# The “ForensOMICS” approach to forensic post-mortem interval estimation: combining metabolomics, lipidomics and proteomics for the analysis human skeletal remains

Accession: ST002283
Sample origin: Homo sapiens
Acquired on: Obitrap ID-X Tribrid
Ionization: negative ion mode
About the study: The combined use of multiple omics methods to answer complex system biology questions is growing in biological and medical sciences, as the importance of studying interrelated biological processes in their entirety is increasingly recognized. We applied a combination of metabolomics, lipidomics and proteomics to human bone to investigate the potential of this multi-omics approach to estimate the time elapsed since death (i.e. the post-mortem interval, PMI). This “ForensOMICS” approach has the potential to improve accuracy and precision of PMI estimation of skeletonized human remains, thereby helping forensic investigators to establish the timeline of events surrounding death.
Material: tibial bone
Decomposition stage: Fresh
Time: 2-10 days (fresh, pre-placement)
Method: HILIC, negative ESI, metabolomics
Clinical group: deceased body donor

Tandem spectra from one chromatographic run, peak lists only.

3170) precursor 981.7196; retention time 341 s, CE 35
- 223.162[100%]
- 257.231[98%]
- 195.957[92%]
- 135.161[90%]
- 144.070[81%]
- 120.866[78%]
- 123.922[75%]
- 123.116[71%]
- 121.157[61%]

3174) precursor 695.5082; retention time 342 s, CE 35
- 298.847[100%]
- 515.283[95%]
- 241.104[91%]
- 592.741[90%]
- 609.343[89%]
- 152.895[88%]

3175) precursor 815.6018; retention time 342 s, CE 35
- 815.601[100%]
- 197.117[19%]
- 179.107[15%]
- 255.232[12%]
- 281.247[11%]
- 279.231[11%]
- 253.215[9%]
- 553.371[6%]
- 161.096[6%]
- 237.221[4%]

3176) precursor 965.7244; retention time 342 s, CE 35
- 659.977[100%]
- 331.088[97%]
- 179.062[96%]
- 284.829[86%]
- 165.811[78%]
- 125.149[71%]
- 161.048[70%]
- 116.051[65%]

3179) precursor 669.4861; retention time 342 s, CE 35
- 257.730[100%]
- 609.710[100%]
- 132.850[97%]
- 550.649[89%]
- 295.878[89%]
- 534.921[81%]

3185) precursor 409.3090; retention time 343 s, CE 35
- 409.309[100%]
- 216.955[6%]
- 96.868[6%]
- 127.055[6%]
- 100.047[6%]
- 327.335[5%]
- 391.233[5%]
- 167.142[5%]
- 174.149[5%]
- 361.820[5%]

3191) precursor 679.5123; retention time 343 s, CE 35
- 507.309[100%]
- 214.097[86%]
- 676.286[85%]
- 198.028[85%]
- 651.710[83%]
- 584.546[79%]
- 80.056[75%]
- 281.149[75%]
- 80.903[74%]
- 248.041[74%]

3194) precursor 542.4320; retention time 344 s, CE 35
- 173.407[100%]
- 182.644[11%]
- 473.480[10%]
- 85.860[10%]
- 107.544[9%]
- 129.240[9%]
- 179.641[9%]
- 235.965[9%]
- 137.716[9%]
- 113.887[9%]

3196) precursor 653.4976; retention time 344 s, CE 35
- 357.201[100%]
- 523.878[98%]
- 197.881[94%]
- 449.112[93%]
- 212.824[89%]
- 442.658[87%]
- 207.769[81%]

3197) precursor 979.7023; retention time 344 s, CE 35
- 242.932[100%]
- 255.231[97%]
- 366.678[94%]
- 483.763[90%]
- 293.318[88%]
- 924.352[87%]
- 299.300[85%]
- 235.855[84%]
- 278.824[83%]
- 184.171[80%]

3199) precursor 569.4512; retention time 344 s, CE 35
- 391.233[100%]
- 523.330[47%]
- 162.893[5%]
- 105.130[5%]
- 313.942[5%]
- 140.063[4%]
- 80.035[4%]
- 167.107[4%]
- 75.104[4%]

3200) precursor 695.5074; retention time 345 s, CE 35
- 281.246[100%]
- 273.284[95%]
- 555.301[93%]
- 241.808[92%]
- 80.067[85%]
- 364.734[83%]
- 245.804[81%]

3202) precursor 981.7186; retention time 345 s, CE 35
- 281.246[100%]
- 920.531[70%]
- 295.225[68%]
- 456.360[63%]
- 875.919[63%]
- 420.898[61%]
- 253.215[60%]
- 926.847[60%]
- 447.192[57%]
- 306.944[53%]

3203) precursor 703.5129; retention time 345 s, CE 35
- 113.025[100%]
- 703.514[30%]
- 378.263[18%]
- 291.347[18%]
- 130.045[17%]

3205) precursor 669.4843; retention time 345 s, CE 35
- 444.816[100%]
- 383.306[87%]
- 437.988[83%]
- 487.370[82%]
- 185.832[80%]
- 463.958[76%]
- 470.284[76%]
- 148.130[75%]

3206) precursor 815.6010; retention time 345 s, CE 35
- 815.601[100%]
- 197.117[18%]
- 255.231[17%]
- 279.231[16%]
- 577.373[12%]
- 179.107[11%]
- 281.248[8%]
- 553.372[6%]
- 495.100[5%]
- 253.214[5%]

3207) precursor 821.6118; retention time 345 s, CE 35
- 821.612[100%]
- 281.249[7%]
- 150.927[5%]
- 125.940[5%]
- 136.923[5%]
- 107.986[5%]
- 121.078[4%]
- 123.989[4%]

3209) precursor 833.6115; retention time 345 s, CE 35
- 833.612[100%]
- 281.247[31%]
- 215.128[21%]
- 765.584[16%]
- 255.231[14%]
- 242.817[13%]
- 174.200[13%]
- 571.093[11%]
- 297.242[11%]
- 308.320[11%]

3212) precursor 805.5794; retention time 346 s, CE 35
- 627.518[100%]
- 805.588[44%]
- 759.616[35%]
- 253.216[20%]
- 255.231[18%]
- 125.097[15%]
- 281.247[15%]
- 283.262[9%]
- 187.096[8%]
- 757.668[7%]

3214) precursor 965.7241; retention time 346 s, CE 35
- 436.922[100%]
- 508.611[99%]
- 374.273[95%]
- 374.402[92%]
- 158.864[86%]
- 168.002[81%]
- 132.881[65%]
- 103.857[52%]
- 104.127[46%]

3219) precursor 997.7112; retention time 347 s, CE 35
- 425.418[100%]
- 314.945[96%]
- 249.808[95%]
- 158.870[89%]
- 144.037[86%]
- 231.122[83%]

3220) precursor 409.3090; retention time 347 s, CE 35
- 409.309[100%]
- 391.234[7%]
- 327.317[6%]
- 252.973[6%]
- 326.339[5%]

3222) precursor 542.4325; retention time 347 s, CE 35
- 234.976[100%]
- 127.919[98%]
- 199.156[96%]
- 359.230[95%]
- 432.409[94%]
- 361.834[93%]
- 334.376[88%]
- 430.130[87%]
- 241.299[86%]
- 134.041[83%]

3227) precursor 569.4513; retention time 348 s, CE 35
- 391.233[100%]
- 523.329[64%]
- 258.886[6%]
- 505.319[6%]
- 386.289[6%]
- 115.921[6%]
- 455.213[6%]
- 143.896[6%]
- 451.158[5%]
- 177.039[5%]

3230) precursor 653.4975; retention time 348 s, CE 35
- 97.066[100%]
- 255.231[78%]
- 167.028[74%]
- 285.997[70%]
- 143.815[68%]
- 241.146[68%]

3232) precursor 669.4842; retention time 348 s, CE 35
- 181.080[100%]
- 329.242[91%]
- 448.873[85%]
- 94.995[84%]
- 273.843[82%]
- 147.825[81%]
- 153.145[80%]
- 84.948[76%]

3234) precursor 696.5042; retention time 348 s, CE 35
- 305.324[100%]
- 119.954[96%]
- 317.108[91%]
- 173.877[82%]
- 609.119[82%]
- 464.694[81%]
- 544.547[78%]
- 478.335[77%]

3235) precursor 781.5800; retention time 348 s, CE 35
- 781.581[100%]
- 255.231[24%]
- 253.216[10%]
- 227.200[10%]
- 689.627[8%]
- 290.694[7%]
- 173.216[7%]
- 314.001[7%]
- 499.906[7%]
- 442.212[7%]

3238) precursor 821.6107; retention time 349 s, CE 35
- 821.611[100%]
- 253.217[7%]
- 281.247[7%]
- 742.040[6%]
- 491.047[6%]
- 571.040[5%]
- 370.849[5%]
- 375.407[5%]
- 365.742[5%]
- 271.235[4%]

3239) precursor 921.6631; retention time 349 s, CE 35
- 255.232[100%]
- 791.601[99%]
- 568.229[82%]
- 921.658[76%]
- 464.672[73%]
- 486.276[69%]
- 240.297[69%]
- 437.017[64%]
- 129.054[56%]
- 115.007[44%]

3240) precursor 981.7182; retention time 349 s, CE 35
- 253.215[100%]
- 410.823[96%]
- 784.367[90%]
- 255.233[88%]
- 428.356[87%]
- 269.729[86%]
- 777.056[80%]
- 542.943[77%]
- 249.312[72%]
- 159.961[71%]

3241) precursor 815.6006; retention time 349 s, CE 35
- 815.602[100%]
- 253.216[23%]
- 197.117[18%]
- 179.106[18%]
- 281.247[17%]
- 279.232[17%]
- 647.332[15%]
- 580.484[14%]
- 515.685[14%]
- 255.231[13%]

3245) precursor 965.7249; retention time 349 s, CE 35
- 433.409[100%]
- 702.518[98%]
- 893.064[94%]
- 515.487[94%]
- 362.136[93%]
- 339.367[92%]
- 240.758[89%]
- 361.807[84%]
- 338.237[81%]
- 299.723[79%]

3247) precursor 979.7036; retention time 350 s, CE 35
- 711.496[100%]
- 287.012[94%]
- 274.234[90%]
- 469.927[88%]
- 253.215[88%]
- 388.957[87%]
- 643.682[87%]
- 878.595[87%]
- 477.787[84%]
- 383.662[84%]

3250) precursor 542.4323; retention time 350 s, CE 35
- 105.911[100%]
- 209.902[94%]
- 426.693[90%]
- 329.944[89%]
- 459.664[83%]
- 159.808[82%]
- 218.197[81%]
- 146.836[79%]
- 216.201[79%]

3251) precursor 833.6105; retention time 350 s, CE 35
- 833.613[100%]
- 281.247[38%]
- 253.215[26%]
- 215.127[26%]
- 787.442[22%]
- 765.581[15%]
- 197.117[15%]
- 112.985[15%]
- 655.352[15%]
- 453.202[14%]

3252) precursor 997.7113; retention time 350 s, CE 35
- 255.232[100%]
- 666.107[77%]
- 756.725[75%]
- 787.867[75%]
- 280.217[65%]
- 327.698[64%]
- 656.540[62%]
- 241.130[60%]
- 153.052[54%]
- 285.950[54%]

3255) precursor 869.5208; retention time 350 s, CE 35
- 112.985[100%]
- 673.529[75%]
- 737.527[54%]
- 272.209[52%]
- 563.790[51%]
- 367.987[48%]
- 186.041[44%]
- 431.781[44%]
- 209.776[43%]
- 185.038[40%]

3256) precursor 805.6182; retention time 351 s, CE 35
- 629.521[100%]
- 761.618[95%]
- 761.421[80%]
- 253.216[78%]
- 255.231[64%]
- 281.247[60%]
- 125.096[48%]
- 769.332[40%]
- 627.522[39%]
- 629.329[38%]

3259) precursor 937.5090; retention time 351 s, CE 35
- 112.985[100%]
- 842.555[87%]
- 166.022[64%]
- 114.098[63%]
- 182.200[63%]
- 113.085[61%]
- 130.980[57%]

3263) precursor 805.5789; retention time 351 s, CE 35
- 627.518[100%]
- 759.615[49%]
- 281.246[10%]
- 125.096[10%]
- 187.060[9%]
- 255.231[8%]
- 613.478[6%]
- 527.389[6%]
- 313.119[6%]
- 526.654[6%]

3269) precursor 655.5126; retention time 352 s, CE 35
- 503.185[100%]
- 84.021[93%]
- 374.155[91%]
- 557.440[90%]
- 410.299[86%]
- 288.225[83%]
- 604.537[80%]
- 91.071[78%]
- 100.877[78%]

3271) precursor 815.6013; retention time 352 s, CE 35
- 815.601[100%]
- 281.247[23%]
- 197.117[20%]
- 253.216[17%]
- 179.106[11%]
- 551.357[8%]
- 579.387[8%]
- 241.107[4%]
- 161.096[4%]
- 151.112[3%]

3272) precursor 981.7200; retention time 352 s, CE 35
- 255.232[100%]
- 435.371[63%]
- 405.857[58%]
- 487.073[53%]
- 352.844[51%]
- 329.232[49%]
- 510.715[49%]
- 734.295[49%]
- 575.616[48%]
- 402.978[46%]

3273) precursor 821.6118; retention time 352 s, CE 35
- 821.611[100%]
- 401.734[6%]
- 559.381[5%]
- 585.402[5%]
- 625.159[5%]
- 204.830[5%]
- 246.933[5%]
- 284.160[5%]
- 454.964[5%]
- 283.267[4%]

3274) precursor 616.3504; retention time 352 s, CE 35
- 481.298[100%]
- 571.347[81%]
- 480.296[26%]
- 376.240[14%]
- 463.287[11%]
- 308.304[7%]
- 506.898[7%]
- 196.166[6%]
- 155.017[6%]
- 145.160[6%]

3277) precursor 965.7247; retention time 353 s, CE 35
- 668.250[100%]
- 590.977[95%]
- 220.124[86%]
- 431.314[83%]
- 506.806[81%]
- 126.997[56%]

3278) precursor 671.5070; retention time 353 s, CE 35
- 637.198[100%]
- 306.266[100%]
- 509.613[88%]
- 131.059[85%]
- 588.466[84%]
- 222.028[83%]
- 222.867[83%]
- 161.989[82%]
- 438.393[81%]
- 347.084[81%]

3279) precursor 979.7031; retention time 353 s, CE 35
- 921.608[100%]
- 938.610[87%]
- 647.776[87%]
- 589.925[86%]
- 719.375[86%]
- 399.689[81%]
- 146.136[66%]
- 127.857[65%]
- 98.043[54%]

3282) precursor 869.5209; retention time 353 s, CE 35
- 112.985[100%]
- 673.529[47%]
- 708.657[26%]
- 732.488[26%]
- 553.458[25%]
- 236.060[23%]
- 373.891[23%]
- 652.520[23%]
- 212.778[23%]
- 201.132[21%]

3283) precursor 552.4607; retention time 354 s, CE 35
- 476.092[100%]
- 388.789[98%]
- 102.031[98%]
- 272.313[96%]
- 389.885[96%]
- 218.077[95%]

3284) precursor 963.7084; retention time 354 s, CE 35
- 408.330[100%]
- 306.943[97%]
- 550.451[96%]
- 255.232[95%]
- 165.951[82%]
- 250.875[82%]
- 193.034[74%]
- 280.191[71%]
- 118.971[55%]
- 101.869[52%]

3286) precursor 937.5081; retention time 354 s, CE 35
- 112.985[100%]
- 248.959[48%]
- 305.085[46%]
- 377.971[45%]
- 287.906[42%]
- 163.098[42%]
- 206.048[42%]
- 191.898[40%]
- 101.081[26%]
- 104.880[23%]

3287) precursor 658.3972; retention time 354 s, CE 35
- 614.392[100%]
- 482.296[73%]
- 480.295[30%]
- 481.299[26%]
- 333.653[11%]
- 116.054[11%]
- 377.238[11%]
- 407.690[10%]
- 158.851[9%]
- 464.011[9%]

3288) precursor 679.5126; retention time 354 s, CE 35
- 97.065[100%]
- 679.511[74%]
- 350.395[52%]
- 601.744[45%]
- 173.208[42%]

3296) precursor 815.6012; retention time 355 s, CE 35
- 815.601[100%]
- 281.247[26%]
- 253.216[19%]
- 197.117[18%]
- 179.106[12%]
- 579.388[12%]
- 551.357[10%]
- 297.132[4%]
- 241.107[3%]
- 161.096[3%]

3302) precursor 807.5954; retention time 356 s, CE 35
- 807.601[100%]
- 125.096[23%]
- 629.520[20%]
- 761.617[20%]
- 761.422[17%]
- 255.232[16%]
- 253.215[16%]
- 629.324[11%]
- 281.247[9%]
- 571.381[9%]

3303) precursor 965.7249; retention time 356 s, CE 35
- 265.968[100%]
- 426.441[100%]
- 179.814[92%]
- 374.220[92%]
- 694.943[91%]
- 866.204[91%]
- 226.989[85%]
- 170.830[72%]
- 134.915[65%]
- 124.935[65%]

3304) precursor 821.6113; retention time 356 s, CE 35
- 821.611[100%]
- 281.247[9%]
- 255.230[5%]
- 798.211[5%]
- 253.217[5%]
- 267.049[5%]
- 278.875[5%]
- 524.469[5%]
- 179.090[3%]
- 109.999[3%]

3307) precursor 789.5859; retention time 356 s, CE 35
- 789.585[100%]
- 255.231[26%]
- 197.117[20%]
- 253.216[14%]
- 553.375[9%]
- 527.848[7%]
- 295.129[6%]
- 618.302[6%]
- 551.353[6%]
- 443.669[6%]

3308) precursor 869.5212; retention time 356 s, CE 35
- 112.985[100%]
- 406.325[53%]
- 357.818[51%]
- 218.900[50%]
- 217.068[45%]
- 132.925[39%]
- 111.045[37%]
- 112.953[32%]
- 107.987[30%]
- 107.142[29%]

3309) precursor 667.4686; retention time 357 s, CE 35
- 494.533[100%]
- 512.076[98%]
- 383.034[91%]
- 154.902[89%]
- 153.024[84%]
- 273.144[83%]
- 155.176[81%]

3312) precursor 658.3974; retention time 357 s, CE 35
- 482.297[100%]
- 614.392[89%]
- 480.295[37%]
- 481.297[35%]
- 377.238[16%]
- 653.443[11%]
- 646.494[11%]
- 495.096[11%]
- 149.953[10%]
- 421.665[10%]

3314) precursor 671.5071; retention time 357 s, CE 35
- 173.411[100%]
- 173.401[98%]
- 107.503[20%]
- 647.821[19%]
- 325.379[17%]
- 116.197[16%]
- 306.457[16%]
- 100.713[15%]
- 92.341[14%]
- 145.603[14%]

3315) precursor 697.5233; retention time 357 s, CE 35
- 480.294[100%]
- 340.905[73%]
- 340.671[52%]
- 310.171[52%]
- 612.394[50%]
- 392.711[48%]
- 172.880[46%]
- 347.845[45%]

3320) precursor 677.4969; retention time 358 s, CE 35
- 316.683[100%]
- 410.227[98%]
- 623.847[87%]
- 429.767[86%]
- 437.856[77%]
- 325.837[76%]

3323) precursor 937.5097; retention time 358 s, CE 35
- 752.496[100%]
- 639.348[93%]
- 524.364[89%]
- 271.743[86%]
- 173.064[86%]
- 223.259[82%]
- 148.184[70%]
- 137.958[65%]
- 119.976[51%]
- 109.056[46%]

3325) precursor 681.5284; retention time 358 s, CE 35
- 381.121[100%]
- 374.100[81%]
- 397.918[79%]
- 618.211[76%]
- 84.967[76%]
- 351.044[73%]
- 87.980[65%]

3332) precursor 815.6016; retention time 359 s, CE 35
- 815.602[100%]
- 281.247[19%]
- 197.117[17%]
- 253.216[15%]
- 179.107[10%]
- 255.231[8%]
- 579.387[7%]
- 553.372[6%]
- 279.232[6%]
- 551.356[6%]

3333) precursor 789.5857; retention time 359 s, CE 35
- 789.585[100%]
- 708.402[21%]
- 255.231[19%]
- 253.216[19%]
- 575.624[17%]
- 551.350[17%]
- 393.246[15%]
- 126.981[11%]
- 143.907[10%]
- 124.982[10%]

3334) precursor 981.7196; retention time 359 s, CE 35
- 255.231[100%]
- 407.745[31%]
- 526.688[28%]
- 351.123[26%]
- 720.139[25%]
- 594.030[24%]
- 420.425[22%]

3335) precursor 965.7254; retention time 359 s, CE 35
- 397.253[100%]
- 521.356[98%]
- 330.755[93%]
- 564.123[93%]
- 212.197[83%]
- 714.745[82%]
- 144.168[67%]
- 121.090[63%]
- 100.080[46%]

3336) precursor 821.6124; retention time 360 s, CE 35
- 821.611[100%]
- 281.247[12%]
- 253.217[7%]
- 584.919[5%]
- 324.334[5%]
- 276.255[4%]
- 181.093[4%]
- 156.028[4%]
- 219.808[4%]
- 181.806[4%]

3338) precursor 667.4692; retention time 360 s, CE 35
- 631.322[100%]
- 511.652[100%]
- 662.568[99%]
- 650.061[96%]
- 174.801[84%]
- 548.155[80%]
- 248.851[79%]
- 127.848[77%]
- 168.950[75%]
- 589.484[73%]

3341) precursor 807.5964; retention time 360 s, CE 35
- 807.602[100%]
- 629.522[43%]
- 255.231[42%]
- 761.421[28%]
- 761.619[20%]
- 125.096[17%]
- 527.391[17%]
- 283.262[17%]
- 279.231[15%]
- 253.216[13%]

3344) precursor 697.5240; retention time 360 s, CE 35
- 281.246[100%]
- 480.298[98%]
- 294.797[85%]
- 344.895[73%]
- 327.711[73%]
- 406.230[72%]
- 84.009[71%]
- 153.116[68%]

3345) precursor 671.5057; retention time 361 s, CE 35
- 339.244[100%]
- 455.188[91%]
- 440.089[90%]
- 356.416[88%]
- 107.096[81%]

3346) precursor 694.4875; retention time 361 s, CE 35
- 390.893[100%]
- 558.269[100%]
- 654.195[97%]
- 102.032[96%]
- 198.902[92%]
- 412.011[92%]
- 263.974[85%]

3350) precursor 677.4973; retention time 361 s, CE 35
- 85.889[100%]
- 380.813[91%]
- 93.131[72%]
- 223.093[72%]
- 404.098[68%]
- 655.918[68%]
- 142.982[62%]

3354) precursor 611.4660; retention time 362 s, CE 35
- 611.466[100%]
- 225.112[39%]
- 565.377[24%]
- 243.123[14%]
- 236.168[14%]
- 160.187[11%]
- 282.113[11%]
- 219.082[11%]
- 282.314[11%]
- 159.120[11%]

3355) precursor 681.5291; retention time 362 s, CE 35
- 102.050[100%]
- 283.171[95%]
- 640.578[93%]
- 596.189[87%]
- 108.963[84%]
- 98.022[78%]

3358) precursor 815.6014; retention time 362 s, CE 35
- 815.602[100%]
- 197.117[23%]
- 255.232[22%]
- 279.231[16%]
- 553.374[9%]
- 179.107[8%]
- 577.374[7%]
- 281.247[6%]
- 253.216[6%]
- 241.107[5%]

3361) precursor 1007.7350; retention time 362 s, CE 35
- 281.247[100%]
- 612.893[53%]
- 807.547[48%]
- 632.747[44%]
- 280.873[41%]
- 505.163[40%]
- 238.009[40%]
- 150.179[35%]
- 162.013[30%]
- 115.991[29%]

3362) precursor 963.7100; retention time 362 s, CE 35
- 173.404[100%]
- 147.314[50%]
- 147.324[29%]
- 147.305[24%]
- 147.333[19%]
- 302.474[16%]
- 147.286[16%]
- 147.352[16%]
- 263.151[16%]
- 249.626[15%]

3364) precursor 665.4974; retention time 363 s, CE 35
- 111.081[100%]
- 613.316[40%]
- 637.459[40%]
- 301.714[37%]
- 235.037[35%]
- 271.917[34%]
- 124.050[33%]

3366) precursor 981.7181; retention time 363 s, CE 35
- 255.232[100%]
- 888.570[45%]
- 293.211[45%]
- 571.198[44%]
- 407.502[39%]
- 227.945[32%]
- 149.819[28%]
- 120.878[24%]
- 112.933[23%]
- 97.901[17%]

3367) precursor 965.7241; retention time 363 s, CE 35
- 248.315[100%]
- 936.663[97%]
- 252.740[91%]
- 355.276[91%]
- 185.821[88%]
- 152.983[82%]
- 100.869[57%]

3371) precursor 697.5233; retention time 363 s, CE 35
- 281.247[100%]
- 612.392[68%]
- 129.028[42%]
- 300.261[41%]
- 174.785[41%]
- 402.157[41%]
- 221.153[40%]
- 567.643[40%]
- 114.971[40%]
- 649.168[39%]

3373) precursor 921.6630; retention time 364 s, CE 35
- 735.574[100%]
- 255.232[100%]
- 921.656[93%]
- 791.601[83%]
- 129.055[80%]
- 253.216[56%]
- 281.246[47%]
- 386.069[45%]
- 481.023[44%]
- 879.396[43%]

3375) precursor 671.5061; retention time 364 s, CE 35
- 541.400[100%]
- 645.369[88%]
- 264.323[84%]
- 615.627[83%]
- 368.963[83%]
- 198.829[82%]
- 93.008[75%]

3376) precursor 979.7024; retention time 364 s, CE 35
- 322.107[100%]
- 682.899[95%]
- 874.637[94%]
- 576.933[93%]
- 803.090[93%]
- 397.821[86%]
- 934.716[85%]
- 170.971[78%]
- 182.103[73%]
- 136.146[63%]

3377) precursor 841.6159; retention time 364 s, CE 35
- 841.616[100%]
- 281.247[26%]
- 197.117[16%]
- 279.232[14%]
- 179.107[12%]
- 795.560[10%]
- 577.371[9%]
- 579.389[8%]
- 748.328[5%]
- 742.863[4%]

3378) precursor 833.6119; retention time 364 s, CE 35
- 833.613[100%]
- 281.247[44%]
- 253.216[26%]
- 765.583[24%]
- 255.231[19%]
- 112.985[14%]
- 215.127[11%]
- 787.453[11%]
- 279.232[9%]
- 304.297[8%]

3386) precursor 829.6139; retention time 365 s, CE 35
- 829.616[100%]
- 281.247[32%]
- 279.232[18%]
- 448.504[13%]
- 206.815[13%]
- 139.112[12%]
- 130.874[12%]
- 144.125[9%]
- 141.854[9%]

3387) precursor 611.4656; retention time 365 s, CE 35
- 611.466[100%]
- 565.377[41%]
- 433.278[29%]
- 197.962[25%]
- 99.944[23%]
- 88.951[22%]
- 184.863[20%]
- 391.232[19%]
- 410.756[19%]
- 81.871[19%]

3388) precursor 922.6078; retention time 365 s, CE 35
- 876.603[100%]
- 481.571[22%]
- 792.608[20%]
- 777.896[20%]
- 786.238[19%]
- 841.526[19%]
- 375.846[18%]
- 125.096[15%]
- 405.105[15%]
- 339.785[15%]

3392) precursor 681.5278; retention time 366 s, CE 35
- 173.402[100%]
- 173.411[61%]
- 616.039[8%]
- 240.335[8%]
- 90.372[8%]
- 107.624[8%]
- 80.800[8%]
- 81.247[8%]
- 480.302[8%]

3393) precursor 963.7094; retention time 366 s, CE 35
- 258.272[100%]
- 284.288[100%]
- 509.740[96%]
- 322.366[96%]
- 206.929[95%]
- 183.160[94%]
- 324.363[91%]
- 180.015[86%]
- 163.932[78%]
- 124.951[67%]

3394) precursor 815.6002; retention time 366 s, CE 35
- 815.600[100%]
- 255.231[24%]
- 197.117[18%]
- 279.231[17%]
- 553.373[14%]
- 253.216[13%]
- 281.246[12%]
- 671.992[9%]
- 723.273[9%]
- 353.835[9%]

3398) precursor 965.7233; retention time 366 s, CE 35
- 255.232[100%]
- 302.943[98%]
- 750.648[81%]
- 255.141[80%]
- 273.745[77%]
- 253.215[75%]
- 380.832[71%]
- 262.771[69%]
- 112.081[57%]
- 142.157[54%]
